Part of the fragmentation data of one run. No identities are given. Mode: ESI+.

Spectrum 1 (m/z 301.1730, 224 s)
86.097 : 88 / 86.109 : 15 / 91.053 : 25 / 95.050 : 23 / 103.057 : 25 / 116.075 : 12 / 119.046 : 15 / 119.053 : 24 / 121.063 : 23 / 123.045 : 39 / 125.071 : 22 / 128.109 : 49 / 130.099 : 20 / 135.090 : 14 / 136.077 : 24 / 136.115 : 15 / 147.052 : 18 / 156.110 : 18 / 156.119 : 18 / 158.093 : 39 / 165.055 : 12 / 173.130 : 100 / 175.114 : 13 / 175.122 : 30 / 181.067 : 12 / 239.116 : 11 / 271.179 : 17 / 284.213 : 12

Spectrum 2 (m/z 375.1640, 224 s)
135.082 : 5 / 216.141 : 3 / 227.131 : 4 / 242.154 : 7 / 254.153 : 5 / 272.166 : 5 / 287.161 : 2 / 300.160 : 2 / 316.160 : 5 / 318.171 : 100 / 319.171 : 11 / 319.183 : 6

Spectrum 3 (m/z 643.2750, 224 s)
110.070 : 7 / 120.082 : 44 / 120.089 : 11 / 121.081 : 5 / 146.059 : 8 / 156.075 : 21 / 178.127 : 5 / 196.129 : 4 / 196.140 : 13 / 206.123 : 8 / 221.094 : 100 / 222.098 : 7 / 224.128 : 53 / 262.114 : 6 / 285.158 : 5 / 299.113 : 5 / 369.181 : 7 / 369.192 : 11 / 370.184 : 6 / 402.156 : 4 / 410.215 : 5 / 433.044 : 4 / 444.210 : 21 / 444.229 : 9 / 445.228 : 6 / 599.370 : 5 / 626.249 : 8 / 627.307 : 5

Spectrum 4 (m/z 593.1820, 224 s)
110.072 : 42 / 136.079 : 4 / 156.077 : 100 / 157.077 : 3 / 402.145 : 2 / 531.199 : 10 / 549.208 : 28 / 550.211 : 5

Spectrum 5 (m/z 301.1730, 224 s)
70.062 : 10 / 70.066 : 21 / 86.096 : 100 / 86.103 : 51 / 91.057 : 11 / 95.047 : 10 / 95.053 : 18 / 103.056 : 52 / 115.087 : 10 / 116.070 : 24 / 119.049 : 32 / 121.057 : 11 / 123.044 : 46 / 123.054 : 14 / 128.110 : 19 / 136.075 : 24 / 147.042 : 26 / 156.115 : 28 / 158.091 : 19 / 158.099 : 14 / 165.058 : 15 / 173.128 : 87 / 173.139 : 20 / 175.115 : 18 / 175.122 : 23 / 201.129 : 15 / 271.181 : 12 / 288.210 : 17

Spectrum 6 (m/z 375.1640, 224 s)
135.085 : 5 / 216.141 : 5 / 227.130 : 5 / 242.153 : 8 / 254.152 : 4 / 272.160 : 4 / 273.136 : 2 / 300.156 : 2 / 316.151 : 4 / 316.168 : 2 / 318.170 : 100 / 319.175 : 16

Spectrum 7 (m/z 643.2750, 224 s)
110.078 : 10 / 120.075 : 9 / 120.083 : 36 / 146.059 : 7 / 146.067 : 7 / 156.076 : 40 / 156.088 : 12 / 196.129 : 8 / 196.140 : 20 / 206.118 : 19 / 206.129 : 14 / 221.084 : 25 / 221.095 : 100 / 222.095 : 10 / 224.124 : 18 / 224.134 : 43 / 265.119 : 8 / 313.085 : 7 / 369.181 : 9 / 376.173 : 12 / 402.141 : 8 / 421.134 : 11 / 444.206 : 21 / 444.225 : 37 / 569.106 : 8 / 625.237 : 11 / 626.225 : 10 / 643.266 : 30

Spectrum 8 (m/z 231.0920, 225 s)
55.054 : 13 / 69.072 : 23 / 83.081 : 25 / 83.086 : 100 / 84.090 : 11 / 87.079 : 11 / 91.056 : 31 / 93.069 : 20 / 93.078 : 24 / 95.056 : 14 / 109.066 : 53 / 111.076 : 13 / 111.083 : 26 / 122.096 : 14 / 145.095 : 17 / 149.074 : 13 / 157.094 : 13 / 158.096 : 12 / 159.101 : 31 / 165.035 : 12 / 172.112 : 20 / 174.128 : 54 / 175.057 : 11 / 195.028 : 12 / 202.128 : 12 / 204.144 : 18 / 216.133 : 12 / 217.152 : 14

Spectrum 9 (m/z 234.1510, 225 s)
79.059 : 9 / 91.055 : 6 / 94.069 : 6 / 95.048 : 7 / 95.054 : 11 / 106.064 : 6 / 108.079 : 9 / 108.087 : 7 / 121.063 : 6 / 122.096 : 43 / 122.102 : 11 / 123.103 : 11 / 123.111 : 10 / 124.110 : 8 / 131.084 : 5 / 136.113 : 11 / 146.097 : 11 / 148.114 : 100 / 149.064 : 6 / 149.113 : 7 / 153.072 : 7 / 162.131 : 9 / 176.145 : 7 / 186.130 : 33 / 201.150 : 9 / 201.161 : 14 / 204.138 : 49 / 216.177 : 13

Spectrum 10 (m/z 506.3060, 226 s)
104.105 : 30 / 104.113 : 28 / 131.095 : 3 / 146.981 : 6 / 176.995 : 6 / 189.095 : 3 / 240.122 : 4 / 246.140 : 5 / 254.119 : 4 / 300.142 : 3 / 302.187 : 4 / 323.144 : 16 / 323.160 : 13 / 344.081 : 3 / 346.059 : 3 / 354.210 : 3 / 362.177 : 3 / 376.243 : 3 / 446.252 : 3 / 446.272 : 11 / 447.136 : 100 / 447.157 : 30 / 447.273 : 5 / 448.146 : 13 / 448.158 : 4 / 449.260 : 4 / 480.302 : 4 / 489.271 : 4

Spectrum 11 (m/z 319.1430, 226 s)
71.078 : 24 / 84.086 : 21 / 93.070 : 26 / 118.058 : 24 / 131.084 : 22 / 133.104 : 39 / 143.086 : 24 / 145.078 : 22 / 146.053 : 25 / 146.068 : 57 / 146.103 : 67 / 150.080 : 26 / 151.039 : 24 / 156.073 : 38 / 173.079 : 23 / 175.115 : 33 / 176.140 : 26 / 192.113 : 22 / 213.052 : 22 / 220.099 : 100 / 225.071 : 29 / 235.123 : 22 / 238.108 : 52 / 238.157 : 24 / 259.136 : 25 / 260.117 : 30 / 260.996 : 23 / 302.173 : 25

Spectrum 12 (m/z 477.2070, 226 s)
72.082 : 30 / 107.049 : 39 / 114.097 : 34 / 120.077 : 53 / 120.083 : 32 / 160.071 : 34 / 173.100 : 52 / 174.150 : 45 / 192.163 : 39 / 196.116 : 45 / 221.107 : 41 / 231.056 : 31 / 236.023 : 31 / 263.142 : 30 / 306.194 : 29 / 313.194 : 32 / 322.089 : 34 / 339.145 : 31 / 362.145 : 37 / 363.182 : 41 / 380.250 : 42 / 382.284 : 56 / 397.182 : 34 / 404.673 : 34 / 417.230 : 43 / 441.258 : 100 / 459.279 : 34 / 459.293 : 54

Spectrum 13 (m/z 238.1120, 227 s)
65.046 : 5 / 91.062 : 4 / 94.073 : 3 / 108.084 : 4 / 124.077 : 22 / 125.084 : 13 / 131.090 : 5 / 132.055 : 3 / 140.075 : 3 / 141.046 : 3 / 148.077 : 2 / 152.068 : 50 / 152.076 : 71 / 153.079 : 100 / 154.084 : 13 / 162.134 : 3 / 163.096 : 8 / 176.062 : 2 / 178.117 : 3 / 179.153 : 3 / 191.091 : 6 / 192.135 : 3 / 211.088 : 3 / 216.100 : 3 / 220.129 : 6 / 220.140 : 5 / 221.144 : 6 / 224.081 : 6

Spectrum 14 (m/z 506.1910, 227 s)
76.023 : 4 / 104.108 : 35 / 147.075 : 2 / 155.081 : 4 / 160.072 : 4 / 175.107 : 3 / 177.084 : 3 / 179.050 : 6 / 237.061 : 4 / 237.170 : 5 / 267.126 : 3 / 277.107 : 3 / 287.137 : 3 / 323.137 : 7 / 323.152 : 25 / 342.165 : 4 / 346.097 : 3 / 377.198 : 3 / 417.250 : 3 / 446.258 : 14 / 446.278 : 12 / 446.743 : 3 / 447.142 : 100 / 447.275 : 10 / 448.137 : 6 / 448.151 : 9 / 451.326 : 4 / 463.291 : 3

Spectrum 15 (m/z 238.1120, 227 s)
83.089 : 7 / 91.053 : 4 / 105.069 : 4 / 107.088 : 4 / 116.059 : 4 / 121.031 : 4 / 124.073 : 20 / 124.081 : 14 / 125.085 : 24 / 132.086 : 4 / 133.095 : 4 / 134.102 : 8 / 138.904 : 4 / 140.081 : 8 / 143.086 : 4 / 151.117 : 7 / 152.073 : 75 / 153.077 : 100 / 154.084 : 14 / 161.078 : 4 / 161.120 : 5 / 163.070 : 7 / 178.124 : 4 / 191.096 : 11 / 196.125 : 5 / 196.146 : 6 / 220.137 : 6 / 221.137 : 5

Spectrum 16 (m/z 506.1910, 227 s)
104.106 : 31 / 129.106 : 11 / 146.058 : 8 / 160.077 : 9 / 175.109 : 9 / 191.105 : 8 / 202.032 : 8 / 219.162 : 10 / 240.089 : 7 / 245.071 : 8 / 263.135 : 8 / 286.048 : 7 / 289.141 : 9 / 323.142 : 11 / 323.160 : 17 / 324.152 : 10 / 342.103 : 18 / 376.114 : 8 / 379.282 : 8 / 446.262 : 95 / 446.290 : 16 / 447.138 : 100 / 447.257 : 13 / 448.151 : 27 / 462.340 : 10 / 463.291 : 19 / 464.307 : 9 / 473.228 : 8

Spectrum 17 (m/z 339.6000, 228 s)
91.055 : 8 / 93.045 : 6 / 93.053 : 3 / 100.113 : 8 / 101.023 : 7 / 101.029 : 3 / 110.072 : 100 / 111.077 : 4 / 112.039 : 9 / 114.091 : 3 / 118.065 : 19 / 119.063 : 3 / 119.071 : 4 / 120.076 : 3 / 120.084 : 6 / 136.078 : 11 / 146.060 : 20 / 149.022 : 4 / 156.076 : 40 / 156.087 : 8 / 157.080 : 8 / 158.050 : 3 / 175.093 : 3 / 203.083 : 5 / 213.196 : 10 / 219.083 : 3 / 226.187 : 3 / 322.256 : 5

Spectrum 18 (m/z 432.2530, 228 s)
87.044 : 4 / 89.060 : 92 / 114.064 : 2 / 131.068 : 2 / 133.086 : 100 / 177.108 : 7 / 177.115 : 12 / 239.148 : 2 / 415.226 : 2 / 432.252 : 6

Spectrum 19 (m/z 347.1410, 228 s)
72.049 : 8 / 82.070 : 10 / 110.062 : 11 / 116.079 : 6 / 127.082 : 6 / 135.079 : 6 / 138.101 : 6 / 143.064 : 9 / 153.091 : 6 / 171.056 : 9 / 177.091 : 6 / 201.113 : 6 / 213.118 : 9 / 215.134 : 7 / 217.106 : 100 / 218.109 : 6 / 221.988 : 6 / 225.157 : 7 / 231.103 : 6 / 241.095 : 6 / 268.178 : 6 / 285.169 : 13 / 285.181 : 8 / 286.176 : 6 / 288.101 : 7 / 289.162 : 44 / 301.160 : 12 / 330.217 : 6

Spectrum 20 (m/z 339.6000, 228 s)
83.063 : 5 / 91.055 : 6 / 95.060 : 5 / 100.114 : 9 / 101.021 : 10 / 110.072 : 100 / 110.079 : 20 / 111.074 : 6 / 112.039 : 9 / 114.096 : 4 / 118.063 : 13 / 119.074 : 5 / 120.081 : 12 / 130.062 : 4 / 132.083 : 4 / 133.092 : 4 / 136.076 : 17 / 142.065 : 4 / 146.060 : 25 / 156.078 : 67 / 157.080 : 4 / 196.172 : 9 / 203.080 : 5 / 209.162 : 4 / 213.190 : 7 / 213.200 : 7 / 226.195 : 6 / 322.249 : 8

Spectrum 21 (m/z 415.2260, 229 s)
84.087 : 8 / 89.061 : 100 / 90.062 : 4 / 99.049 : 7 / 113.067 : 3 / 117.070 : 4 / 124.083 : 4 / 128.070 : 4 / 133.087 : 57 / 134.094 : 6 / 161.076 : 5 / 174.147 : 4 / 177.088 : 7 / 177.117 : 9 / 203.083 : 5 / 217.100 : 4 / 221.076 : 4 / 238.070 : 5 / 246.159 : 4 / 253.109 : 5 / 271.210 : 6 / 281.116 : 4 / 297.191 : 5 / 303.709 : 4 / 322.071 : 4 / 337.148 : 6 / 340.157 : 4 / 398.162 : 4

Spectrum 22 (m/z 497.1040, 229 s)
106.056 : 3 / 146.062 : 5 / 146.070 : 2 / 199.022 : 4 / 217.105 : 3 / 272.211 : 2 / 283.184 : 2 / 284.168 : 2 / 321.095 : 100 / 322.095 : 8 / 322.118 : 3 / 363.105 : 17 / 363.117 : 8 / 364.115 : 3 / 393.120 : 2 / 394.136 : 2 / 415.326 : 3 / 435.131 : 2 / 461.116 : 3 / 479.128 : 8

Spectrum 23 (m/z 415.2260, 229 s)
86.097 : 5 / 87.044 : 6 / 89.060 : 100 / 90.063 : 8 / 99.047 : 5 / 114.060 : 5 / 114.092 : 5 / 120.063 : 7 / 121.101 : 5 / 133.086 : 58 / 133.094 : 11 / 135.079 : 4 / 138.097 : 6 / 145.100 : 6 / 177.112 : 9 / 184.130 : 5 / 195.154 : 6 / 204.180 : 5 / 235.130 : 5 / 239.113 : 4 / 247.150 : 5 / 271.191 : 4 / 271.205 : 4 / 299.067 : 6 / 327.193 : 6 / 347.167 : 5 / 397.233 : 4 / 398.224 : 4

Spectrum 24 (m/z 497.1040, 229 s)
100.108 : 3 / 118.069 : 5 / 136.075 : 3 / 143.125 : 3 / 146.064 : 13 / 184.081 : 3 / 202.137 : 3 / 217.102 : 5 / 259.162 : 3 / 285.108 : 3 / 321.094 : 100 / 321.115 : 6 / 322.096 : 9 / 363.108 : 19 / 364.106 : 6 / 368.263 : 4 / 382.199 : 2 / 393.264 : 3 / 410.182 : 3 / 417.109 : 3 / 417.125 : 3 / 435.146 : 3 / 437.353 : 3 / 439.073 : 2 / 439.101 : 3 / 451.133 : 3 / 479.123 : 3 / 480.157 : 4

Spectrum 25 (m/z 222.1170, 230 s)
108.081 : 10 / 109.088 : 4 / 136.077 : 24 / 137.084 : 100 / 138.089 : 8 / 204.138 : 2

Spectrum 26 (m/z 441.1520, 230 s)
118.066 : 9 / 120.083 : 58 / 130.067 : 10 / 132.082 : 18 / 136.077 : 19 / 142.067 : 4 / 146.062 : 14 / 146.071 : 5 / 158.065 : 8 / 165.056 : 17 / 174.062 : 5 / 175.093 : 5 / 176.091 : 9 / 176.100 : 8 / 177.102 : 9 / 182.077 : 7 / 182.086 : 9 / 186.059 : 5 / 193.094 : 5 / 203.082 : 100 / 204.087 : 5 / 236.111 : 8 / 239.106 : 5 / 265.086 : 8 / 282.112 : 15 / 283.118 : 5 / 327.135 : 20 / 423.161 : 5

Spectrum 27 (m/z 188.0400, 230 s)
91.053 : 5 / 91.064 : 4 / 110.073 : 4 / 115.055 : 100 / 116.055 : 27 / 117.056 : 4 / 117.062 : 13 / 117.068 : 4 / 118.067 : 8 / 127.056 : 5 / 128.059 : 7 / 130.061 : 4 / 130.069 : 10 / 132.081 : 5 / 140.051 : 15 / 142.065 : 63 / 142.075 : 9 / 143.073 : 53 / 144.073 : 6 / 144.082 : 24 / 145.092 : 10 / 146.064 : 4 / 146.105 : 4 / 147.105 : 4 / 160.082 : 4 / 160.112 : 10 / 170.068 : 7 / 172.079 : 3

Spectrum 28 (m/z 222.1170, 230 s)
108.082 : 14 / 109.089 : 6 / 136.076 : 24 / 137.084 : 100 / 138.090 : 10

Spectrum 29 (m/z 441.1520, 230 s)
118.064 : 4 / 120.081 : 47 / 130.062 : 7 / 130.071 : 3 / 132.083 : 9 / 136.075 : 12 / 142.073 : 5 / 146.063 : 7 / 158.059 : 9 / 165.055 : 9 / 176.093 : 10 / 176.102 : 6 / 177.104 : 13 / 182.080 : 9 / 182.089 : 8 / 184.138 : 4 / 186.057 : 5 / 193.097 : 6 / 203.082 : 100 / 204.088 : 12 / 236.107 : 11 / 239.105 : 4 / 265.087 : 10 / 282.116 : 9 / 293.129 : 3 / 320.150 : 3 / 327.137 : 13 / 366.144 : 3

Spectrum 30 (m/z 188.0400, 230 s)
91.060 : 6 / 105.072 : 13 / 115.055 : 100 / 116.055 : 31 / 117.056 : 20 / 117.061 : 36 / 117.072 : 8 / 118.068 : 20 / 119.088 : 16 / 120.051 : 6 / 128.065 : 8 / 131.078 : 10 / 133.076 : 8 / 140.054 : 7 / 142.067 : 35 / 143.074 : 76 / 144.079 : 23 / 145.085 : 11 / 146.068 : 8 / 146.089 : 7 / 146.099 : 10 / 147.059 : 15 / 158.097 : 7 / 159.114 : 9 / 160.113 : 24 / 161.081 : 6 / 171.109 : 12 / 172.117 : 7

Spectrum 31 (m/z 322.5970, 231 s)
68.050 : 3 / 91.054 : 4 / 91.059 : 2 / 93.043 : 6 / 93.051 : 3 / 96.046 : 39 / 98.060 : 6 / 98.067 : 4 / 103.055 : 2 / 107.052 : 2 / 110.072 : 100 / 111.075 : 4 / 118.065 : 7 / 120.080 : 2 / 132.080 : 2 / 136.076 : 12 / 136.086 : 2 / 146.060 : 7 / 156.077 : 44 / 157.078 : 3 / 175.088 : 3 / 184.072 : 3 / 184.087 : 3 / 207.092 : 2 / 212.078 : 3 / 224.109 : 3 / 241.106 : 2 / 277.159 : 2

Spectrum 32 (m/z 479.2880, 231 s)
80.053 : 72 / 84.088 : 70 / 134.064 : 77 / 161.079 : 77 / 198.097 : 52 / 243.133 : 72 / 259.117 : 74 / 264.115 : 53 / 310.114 : 63 / 327.049 : 72 / 350.167 : 48 / 352.222 : 48 / 363.182 : 57 / 377.211 : 100 / 390.242 : 47

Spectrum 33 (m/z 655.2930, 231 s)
217.135 : 28 / 228.108 : 37 / 245.135 : 51 / 246.121 : 29 / 247.106 : 30 / 274.115 : 31 / 290.112 : 29 / 302.115 : 29 / 347.152 : 31 / 376.148 : 100 / 393.175 : 74 / 393.190 : 38 / 394.184 : 42 / 465.186 : 44 / 490.185 : 52 / 520.240 : 33 / 536.251 : 57 / 537.257 : 48 / 557.240 : 29 / 566.225 : 55 / 567.209 : 37 / 584.232 : 58 / 584.250 : 36 / 585.248 : 38 / 610.279 : 37 / 620.273 : 36 / 621.273 : 39 / 638.280 : 54

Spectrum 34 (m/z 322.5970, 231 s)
68.051 : 6 / 83.061 : 2 / 83.066 : 2 / 91.055 : 3 / 93.044 : 3 / 96.045 : 27 / 97.053 : 3 / 98.066 : 3 / 110.072 : 100 / 111.079 : 2 / 118.067 : 8 / 119.052 : 3 / 124.037 : 3 / 124.045 : 4 / 136.073 : 5 / 136.081 : 3 / 137.077 : 2 / 146.061 : 8 / 147.082 : 3 / 156.076 : 29 / 157.079 : 4 / 175.085 : 3 / 184.077 : 5 / 186.092 : 3 / 203.084 : 3 / 222.151 : 4

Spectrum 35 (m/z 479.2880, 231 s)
86.101 : 81 / 117.085 : 55 / 120.085 : 51 / 177.105 : 56 / 184.075 : 74 / 204.092 : 64 / 243.094 : 55 / 243.113 : 50 / 279.140 : 96 / 290.148 : 56 / 299.102 : 67 / 309.103 : 100 / 317.094 : 62 / 318.201 : 53 / 347.165 : 77 / 362.173 : 51 / 365.170 : 65 / 366.239 : 54 / 375.156 : 52 / 378.330 : 64 / 379.185 : 57 / 379.263 : 51 / 383.114 : 57 / 402.193 : 62 / 419.211 : 56 / 460.475 : 50 / 462.220 : 93 / 463.238 : 77

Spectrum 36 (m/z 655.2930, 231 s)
214.075 : 26 / 225.140 : 52 / 236.114 : 44 / 245.133 : 100 / 265.127 : 29 / 283.130 : 49 / 302.118 : 26 / 375.146 : 34 / 376.144 : 85 / 377.148 : 43 / 393.181 : 85 / 421.174 : 31 / 476.188 : 50 / 482.185 : 30 / 495.721 : 37 / 523.205 : 48 / 536.263 : 64 / 541.275 : 29 / 567.212 : 39 / 567.318 : 28 / 584.215 : 51 / 584.237 : 88 / 620.265 : 43 / 620.296 : 31 / 637.288 : 30 / 638.289 : 32 / 638.327 : 47 / 639.243 : 42

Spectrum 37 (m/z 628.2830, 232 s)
136.075 : 17 / 174.127 : 8 / 218.143 : 13 / 228.106 : 16 / 237.124 : 30 / 245.129 : 23 / 247.113 : 17 / 265.120 : 31 / 275.114 : 11 / 283.133 : 25 / 337.157 : 19 / 346.176 : 12 / 365.153 : 17 / 366.171 : 33 / 392.155 : 11 / 410.175 : 34 / 420.158 : 15 / 438.169 : 34 / 438.183 : 10 / 464.226 : 20 / 491.235 : 14 / 492.214 : 18 / 509.241 : 16 / 539.222 : 15 / 557.226 : 100 / 558.230 : 34 / 610.296 : 18 / 611.274 : 9

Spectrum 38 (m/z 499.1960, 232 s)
120.083 : 31 / 144.080 : 14 / 146.061 : 31 / 146.096 : 49 / 156.090 : 11 / 164.071 : 11 / 165.056 : 14 / 182.084 : 49 / 190.113 : 41 / 191.118 : 24 / 192.103 : 21 / 200.072 : 19 / 217.098 : 100 / 219.125 : 10 / 236.112 : 14 / 247.105 : 14 / 282.116 : 62 / 283.125 : 34 / 293.111 : 21 / 371.160 : 25 / 380.162 : 17 / 381.151 : 18 / 383.162 : 16 / 428.186 : 12 / 453.199 : 24 / 456.177 : 43 / 457.186 : 24 / 482.192 : 11

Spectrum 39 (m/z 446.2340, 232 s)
87.045 : 16 / 89.060 : 39 / 103.040 : 100 / 104.045 : 14 / 130.068 : 15 / 131.076 : 23 / 133.089 : 75 / 133.099 : 20 / 134.101 : 17 / 136.075 : 13 / 137.119 : 17 / 144.068 : 10 / 174.142 : 16 / 175.099 : 17 / 177.111 : 20 / 179.037 : 18 / 200.076 : 10 / 211.117 : 12 / 212.112 : 10 / 252.117 : 12 / 261.087 : 22 / 283.872 : 12 / 322.102 : 12 / 325.201 : 15 / 325.224 : 10 / 340.216 : 12 / 377.170 : 13 / 410.947 : 16

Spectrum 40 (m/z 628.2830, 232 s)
136.077 : 17 / 218.142 : 13 / 237.128 : 29 / 245.131 : 33 / 247.110 : 34 / 265.122 : 32 / 283.130 : 14 / 337.154 : 22 / 346.175 : 15 / 365.157 : 16 / 366.162 : 14 / 366.178 : 11 / 392.162 : 15 / 410.171 : 52 / 420.162 : 24 / 438.167 : 43 / 464.219 : 21 / 466.105 : 14 / 481.249 : 11 / 491.229 : 16 / 492.204 : 10 / 492.224 : 15 / 509.237 : 14 / 539.218 : 27 / 557.226 : 100 / 558.232 : 25 / 610.294 : 14 / 611.277 : 27

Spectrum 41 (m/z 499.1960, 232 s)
74.060 : 13 / 120.080 : 36 / 136.079 : 22 / 144.085 : 11 / 146.061 : 30 / 146.098 : 60 / 156.082 : 16 / 165.063 : 11 / 182.081 : 35 / 190.112 : 49 / 191.122 : 23 / 200.070 : 31 / 217.099 : 100 / 218.102 : 12 / 236.107 : 12 / 247.108 : 20 / 265.119 : 12 / 282.115 : 57 / 283.128 : 31 / 283.140 : 10 / 293.110 : 11 / 371.161 : 35 / 381.159 : 13 / 383.161 : 19 / 410.170 : 13 / 456.181 : 34 / 464.185 : 11 / 482.203 : 20

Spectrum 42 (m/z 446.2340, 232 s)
68.054 : 28 / 87.043 : 21 / 103.039 : 100 / 120.080 : 32 / 120.089 : 34 / 131.078 : 25 / 133.081 : 37 / 142.085 : 30 / 157.068 : 31 / 161.114 : 21 / 174.146 : 30 / 177.093 : 24 / 179.031 : 46 / 215.048 : 21 / 215.079 : 23 / 221.100 : 22 / 243.138 : 20 / 261.083 : 33 / 271.146 : 20 / 285.087 : 27 / 288.154 : 30 / 297.225 : 20 / 302.118 : 21 / 310.206 : 21 / 341.151 : 22 / 346.180 : 23 / 347.206 : 23 / 429.230 : 34

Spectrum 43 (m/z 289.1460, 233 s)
56.054 : 3 / 74.062 : 13 / 79.054 : 4 / 82.066 : 3 / 102.056 : 3 / 107.087 : 5 / 120.064 : 4 / 122.097 : 3 / 124.115 : 6 / 124.120 : 3 / 125.102 : 3 / 132.086 : 3 / 135.089 : 3 / 156.104 : 3 / 158.087 : 3 / 158.098 : 3 / 168.140 : 3 / 177.068 : 3 / 189.081 : 2 / 200.104 : 3 / 202.161 : 3 / 204.103 : 100 / 214.126 : 4 / 214.148 : 7 / 230.115 : 3 / 244.166 : 6 / 248.126 : 4 / 272.162 : 6

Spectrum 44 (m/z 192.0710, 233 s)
91.055 : 2 / 105.067 : 3 / 106.065 : 8 / 106.070 : 3 / 107.073 : 27 / 108.081 : 34 / 117.057 : 2 / 131.083 : 2 / 132.083 : 5 / 134.061 : 50 / 135.065 : 3 / 149.085 : 45 / 150.092 : 100 / 151.095 : 5 / 151.106 : 2 / 174.092 : 8

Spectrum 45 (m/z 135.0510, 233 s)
77.039 : 46 / 77.045 : 13 / 79.050 : 2 / 79.055 : 3 / 91.057 : 11 / 95.050 : 4 / 107.049 : 100 / 108.050 : 3 / 108.057 : 3 / 115.056 : 5 / 119.052 : 5 / 120.060 : 5

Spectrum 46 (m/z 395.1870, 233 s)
264.118 : 5 / 267.169 : 100 / 268.169 : 6 / 282.134 : 5 / 377.207 : 5 / 378.204 : 7

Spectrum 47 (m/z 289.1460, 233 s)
56.050 : 5 / 74.059 : 8 / 81.074 : 5 / 91.054 : 7 / 91.062 : 5 / 102.055 : 4 / 106.068 : 5 / 107.087 : 5 / 134.069 : 4 / 136.078 : 5 / 148.088 : 4 / 148.110 : 10 / 148.115 : 5 / 152.108 : 4 / 158.096 : 8 / 160.123 : 9 / 168.141 : 5 / 192.074 : 4 / 192.984 : 4 / 200.109 : 6 / 202.123 : 6 / 204.103 : 100 / 214.121 : 7 / 214.148 : 9 / 215.139 : 12 / 230.120 : 5 / 244.167 : 7 / 272.162 : 9

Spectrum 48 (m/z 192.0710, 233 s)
105.071 : 5 / 106.067 : 10 / 107.074 : 25 / 108.081 : 43 / 109.088 : 3 / 117.056 : 2 / 132.082 : 6 / 134.061 : 44 / 135.069 : 3 / 149.084 : 47 / 150.091 : 100 / 151.095 : 6 / 174.094 : 8

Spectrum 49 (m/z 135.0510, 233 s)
77.041 : 72 / 79.053 : 8 / 79.059 : 4 / 90.029 : 3 / 90.040 : 3 / 91.053 : 6 / 91.059 : 15 / 92.055 : 3 / 95.047 : 3 / 95.052 : 3 / 105.037 : 4 / 105.071 : 6 / 107.050 : 100 / 108.054 : 7 / 115.055 : 15 / 119.040 : 7 / 119.050 : 9 / 120.053 : 5

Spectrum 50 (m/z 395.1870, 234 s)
243.160 : 8 / 267.169 : 100 / 268.178 : 13 / 377.207 : 10

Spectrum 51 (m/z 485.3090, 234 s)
104.108 : 10 / 105.112 : 5 / 114.093 : 100 / 115.093 : 5 / 184.076 : 24 / 185.076 : 8 / 209.176 : 5 / 210.149 : 17 / 226.194 : 5 / 227.176 : 83 / 228.162 : 55 / 228.188 : 7 / 229.160 : 6 / 241.156 : 7 / 242.147 : 7 / 244.203 : 29 / 245.096 : 6 / 323.227 : 5 / 337.217 : 5 / 340.262 : 68 / 341.245 : 38 / 341.273 : 6 / 342.254 : 4 / 354.235 : 8 / 355.229 : 9 / 467.221 : 5 / 467.322 : 22 / 468.308 : 9

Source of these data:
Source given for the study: cover crops
Preparation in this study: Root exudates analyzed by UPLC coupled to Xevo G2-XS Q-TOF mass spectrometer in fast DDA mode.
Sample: material: root exudate
Dataset: CoverCrop RootExudates LCMS/MS DDA
Keywords: cover crops
Accession: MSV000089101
